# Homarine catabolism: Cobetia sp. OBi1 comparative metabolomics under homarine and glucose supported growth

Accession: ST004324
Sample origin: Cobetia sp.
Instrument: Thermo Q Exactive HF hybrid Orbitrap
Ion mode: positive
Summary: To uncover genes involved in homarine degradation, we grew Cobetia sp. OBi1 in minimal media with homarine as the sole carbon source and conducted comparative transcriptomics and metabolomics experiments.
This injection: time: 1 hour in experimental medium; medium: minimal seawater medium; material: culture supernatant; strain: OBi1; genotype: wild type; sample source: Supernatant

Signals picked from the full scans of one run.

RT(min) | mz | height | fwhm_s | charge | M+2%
18.01 | 115.087 | 1.8e5 | 42 | - | -
18.23 | 64.017 | 2.2e5 | 21 | - | -
18.46 | 138.055 | 4.2e5 | 4 | - | -
18.46 | 118.087 | 1.8e5 | 90 | 1 | -
18.52 | 64.017 | 2.3e5 | 19 | - | -
18.62 | 72.082 | 2.1e5 | 36 | - | -
18.63 | 100.076 | 2.0e5 | 12 | - | -
18.63 | 124.087 | 1.8e5 | 14 | - | -
18.71 | 115.087 | 1.8e5 | 79 | 1 | -
18.73 | 228.196 | 2.1e5 | 959 | - | -
18.78 | 124.087 | 1.7e5 | 17 | - | -
18.85 | 64.017 | 2.3e5 | 16 | - | -
18.87 | 60.045 | 6.9e5 | 65 | - | -
18.93 | 138.055 | 3.7e5 | 6 | - | -
19.06 | 64.017 | 2.4e5 | 38 | - | -
19.26 | 60.045 | 7.0e5 | 26 | - | -
19.40 | 72.082 | 2.1e5 | 57 | - | -
19.42 | 100.076 | 2.0e5 | 64 | 1 | -
19.48 | 60.045 | 7.0e5 | 6 | - | -
19.48 | 60.058 | 2.7e5 | 153 | - | -
19.50 | 60.065 | 8.6e5 | 680 | - | -
19.53 | 138.055 | 2.6e5 | 5 | - | -
19.53 | 141.001 | 2.1e5 | 164 | - | -
19.59 | 64.017 | 2.0e5 | 7 | - | -
19.69 | 118.087 | 1.6e5 | 52 | - | -
19.85 | 64.017 | 2.3e5 | 45 | - | -
19.96 | 122.007 | 1.7e5 | 156 | - | -
20.02 | 125.038 | 1.8e5 | 147 | - | -
20.10 | 94.066 | 2.1e5 | 60 | - | -
20.19 | 72.082 | 2.2e5 | 37 | 1 | -
20.19 | 100.076 | 1.9e5 | 5 | 1 | -
20.25 | 100.076 | 2.2e5 | 72 | - | -
20.61 | 62.983 | 1.9e5 | 110 | - | -
20.77 | 138.055 | 1.9e5 | 4 | - | -
20.82 | 92.038 | 1.9e5 | 54 | - | -
20.82 | 100.088 | 1.9e5 | 23 | - | -
20.90 | 138.055 | 7.6e5 | 4 | - | -
20.90 | 97.992 | 6.2e5 | 462 | - | -
20.97 | 138.055 | 1.0e6 | 3 | - | -
21.02 | 62.983 | 1.7e5 | 25 | - | -
